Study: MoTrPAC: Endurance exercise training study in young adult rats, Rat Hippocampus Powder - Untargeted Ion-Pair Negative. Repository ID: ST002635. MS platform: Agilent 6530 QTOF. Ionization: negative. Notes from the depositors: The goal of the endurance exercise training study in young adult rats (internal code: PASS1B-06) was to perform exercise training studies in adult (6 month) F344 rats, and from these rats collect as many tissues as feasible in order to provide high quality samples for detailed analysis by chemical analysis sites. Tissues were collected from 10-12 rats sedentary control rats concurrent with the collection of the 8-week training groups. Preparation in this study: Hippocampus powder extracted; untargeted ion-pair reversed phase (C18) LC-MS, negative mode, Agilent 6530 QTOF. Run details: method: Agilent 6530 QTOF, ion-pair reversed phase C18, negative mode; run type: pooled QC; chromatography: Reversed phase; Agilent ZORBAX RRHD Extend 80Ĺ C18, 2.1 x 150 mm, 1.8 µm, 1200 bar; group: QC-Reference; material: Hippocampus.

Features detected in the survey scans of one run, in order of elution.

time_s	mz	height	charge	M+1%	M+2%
432	92.928	8.2e2	-	-	-
433	802.033	3.3e3	-	-	-
433	576.031	3.2e3	-	-	-
433	1015.638	3.2e3	2	85	-
433	638.022	3.1e3	1	30	-
433	698.079	3.0e3	1	31	52
433	766.086	2.0e3	-	-	-
433	808.044	1.8e3	-	-	-
433	955.114	1.3e3	-	-	-
433	924.075	1.3e3	-	-	-
433	1012.634	1.2e3	2	107	-
433	966.101	1.1e3	-	-	-
433	1006.074	1.1e3	-	-	-
433	824.010	1.0e3	-	-	-
433	655.993	9.5e2	-	-	-
433	116.972	8.8e2	-	-	-
434	612.070	2.4e3	-	-	-
434	782.059	2.2e3	1	50	-
434	603.050	1.4e3	-	-	-
434	842.072	1.3e3	-	-	-
434	730.086	1.1e3	-	-	-
435	598.958	2.3e3	-	-	-
435	121.944	9.9e2	-	-	-
435	647.010	8.2e2	-	-	-
435	624.961	7.8e2	-	-	-
436	516.955	2.2e3	-	-	-
436	400.976	8.9e2	-	-	-
436	608.965	7.9e2	-	-	-
437	680.961	1.8e3	-	-	-
437	416.980	1.6e3	-	-	-
437	176.988	1.4e3	-	-	-
437	481.988	1.1e3	-	-	-
437	616.920	1.0e3	-	-	-
437	583.957	8.4e2	-	-	-
439	589.979	1.5e3	-	-	-
439	620.930	1.2e3	-	-	-
439	465.987	1.1e3	-	-	-
439	601.932	8.2e2	-	-	-
440	474.970	1.3e3	-	-	-
442	507.976	1.5e3	-	-	-
443	234.976	2.0e3	-	-	-
443	662.987	1.9e3	-	-	-
443	631.967	1.2e3	-	-	-
443	804.952	1.0e3	-	-	-
443	592.946	8.5e2	-	-	-
443	706.948	8.2e2	1	61	-
443	565.965	7.9e2	-	-	-
444	658.938	1.6e3	-	-	-
444	686.973	1.3e3	-	-	-
444	501.959	8.9e2	-	-	-
444	744.992	8.8e2	-	-	-
444	566.985	8.7e2	-	-	-
444	236.971	8.4e2	-	-	-
445	580.986	3.2e3	-	-	-
445	965.999	2.2e3	-	-	-
445	482.981	1.8e3	-	-	-
445	710.994	1.4e3	-	-	-
445	670.978	1.2e3	-	-	-
445	564.972	8.7e2	-	-	-
445	621.002	8.2e2	-	-	-
446	398.982	1.8e3	-	-	-
446	506.004	1.3e3	-	-	-
446	429.015	1.1e3	-	-	-
446	424.000	1.0e3	-	-	-
446	576.934	9.9e2	-	-	-
447	598.954	1.8e3	-	-	-
447	614.999	1.1e3	-	-	-
447	780.952	1.1e3	-	-	-
447	740.944	9.4e2	-	-	-
447	626.953	9.3e2	-	-	-
447	786.981	8.9e2	-	-	-
447	520.973	8.0e2	-	-	-
447	720.971	7.9e2	-	-	-
448	600.958	1.6e3	-	-	-
448	532.994	1.4e3	-	-	-
448	450.992	1.1e3	-	-	-
448	644.987	1.1e3	-	-	-
448	708.947	1.1e3	-	-	-
448	610.956	8.8e2	-	-	-
448	438.974	8.1e2	-	-	-
449	466.987	2.0e3	-	-	-
449	508.979	9.9e2	-	-	-
449	128.949	9.4e2	-	-	-
449	702.924	9.2e2	-	-	-
449	632.956	8.4e2	-	-	-
450	103.004	2.1e3	-	-	-
450	507.004	2.0e3	-	-	-
450	590.983	1.8e3	-	-	-
450	513.019	1.6e3	-	-	-
450	624.970	1.6e3	-	-	-
450	534.993	1.4e3	-	-	-
450	497.010	1.3e3	-	-	-
450	648.967	1.2e3	-	-	-
450	560.944	1.1e3	-	-	-
450	672.979	8.7e2	-	-	-
450	514.960	7.9e2	-	-	-
451	187.981	3.2e3	-	-	-
451	548.992	1.7e3	-	-	-
451	468.986	1.5e3	-	-	-
451	510.974	1.4e3	-	-	-
451	568.963	1.1e3	-	-	-
451	113.023	9.0e2	-	-	-
451	580.169	8.6e2	-	-	-
452	1024.006	1.9e3	1	38	-
452	606.976	1.5e3	-	-	-
452	476.101	1.5e3	-	-	-
452	171.986	1.4e3	-	-	-
452	87.009	1.3e3	-	-	-
452	452.990	1.2e3	-	-	-
452	464.994	1.1e3	-	-	-
452	614.991	1.1e3	-	-	-
452	688.965	9.1e2	-	-	-
452	498.164	8.1e2	-	-	-
453	350.109	2.9e3	-	-	-
453	524.975	2.0e3	-	-	-
453	491.001	1.6e3	-	-	-
453	424.998	1.5e3	-	-	-
453	526.974	1.4e3	-	-	-
453	442.973	1.3e3	-	-	-
453	642.942	1.2e3	-	-	-
453	115.997	1.2e3	-	-	-
453	459.009	1.1e3	-	-	-
453	654.989	8.5e2	-	-	-
454	432.113	1.6e3	-	-	-
454	566.965	1.1e3	-	-	-
454	508.983	1.1e3	-	-	-
454	486.968	8.2e2	-	-	-
455	131.945	1.6e3	-	-	-
455	574.956	1.4e3	-	-	-
455	581.986	8.8e2	-	-	-
455	476.960	8.2e2	-	-	-
456	214.182	2.7e3	-	-	-
456	141.017	2.5e3	-	-	-
456	622.974	2.2e3	-	-	-
456	490.990	1.2e3	-	-	-
456	215.922	9.4e2	-	-	-
457	296.185	1.8e3	-	-	-
457	372.170	1.7e3	-	-	-
457	119.947	1.4e3	-	-	-
457	299.159	1.3e3	-	-	-
457	538.999	1.2e3	-	-	-
457	374.994	1.1e3	-	-	-
457	579.003	8.7e2	-	-	-
457	117.928	8.6e2	-	-	-
457	400.974	8.6e2	-	-	-
457	236.970	8.3e2	-	-	-
458	522.971	2.5e3	-	-	-
458	374.992	1.1e3	-	-	-
459	589.977	1.4e3	-	-	-
459	746.960	1.4e3	-	-	-
459	624.951	1.2e3	-	-	-
459	828.964	1.0e3	-	-	-
459	539.154	9.8e2	-	-	-
459	534.929	9.0e2	-	-	-
459	742.170	8.2e2	-	-	-
459	431.050	8.1e2	-	-	-
459	592.950	8.1e2	-	-	-
459	654.150	7.9e2	-	-	-
460	387.026	2.9e3	-	-	-
460	440.967	2.0e3	-	-	-
460	562.985	2.0e3	-	-	-
460	536.177	2.0e3	-	-	-
460	670.977	1.7e3	-	-	-
460	390.143	1.6e3	-	-	-
460	583.959	1.3e3	-	-	-
460	518.950	1.2e3	-	-	-
460	722.946	1.2e3	-	-	-
460	576.943	1.1e3	-	-	-
460	514.120	1.0e3	-	-	-
460	624.195	9.4e2	-	-	-
460	520.975	8.6e2	-	-	-
460	804.954	8.2e2	-	-	-
461	454.173	3.0e3	-	-	-
461	710.997	2.8e3	-	-	-
461	562.988	2.4e3	-	-	-
461	660.167	1.8e3	-	-	-
461	460.190	1.8e3	-	-	-
461	340.994	1.7e3	-	-	-
461	456.996	1.6e3	-	-	-
461	640.945	1.5e3	-	-	-
461	542.192	1.5e3	-	-	-
461	762.964	1.1e3	-	-	-
461	627.017	1.1e3	-	-	-
461	675.019	1.0e3	-	-	-
461	425.036	9.7e2	-	-	-
461	464.991	9.7e2	-	-	-
461	631.025	9.3e2	-	-	-
461	408.982	9.3e2	-	-	-
461	582.969	8.1e2	-	-	-
462	217.003	2.6e3	-	-	-
462	662.990	2.0e3	-	-	-
462	546.989	1.8e3	-	-	-
462	554.147	1.3e3	-	-	-
462	551.028	1.2e3	-	-	-
462	706.948	1.1e3	-	-	-
462	646.967	1.1e3	-	-	-
462	616.940	1.0e3	-	-	-
462	782.927	1.0e3	-	-	-
462	700.926	9.8e2	-	-	-
462	490.155	9.2e2	-	-	-
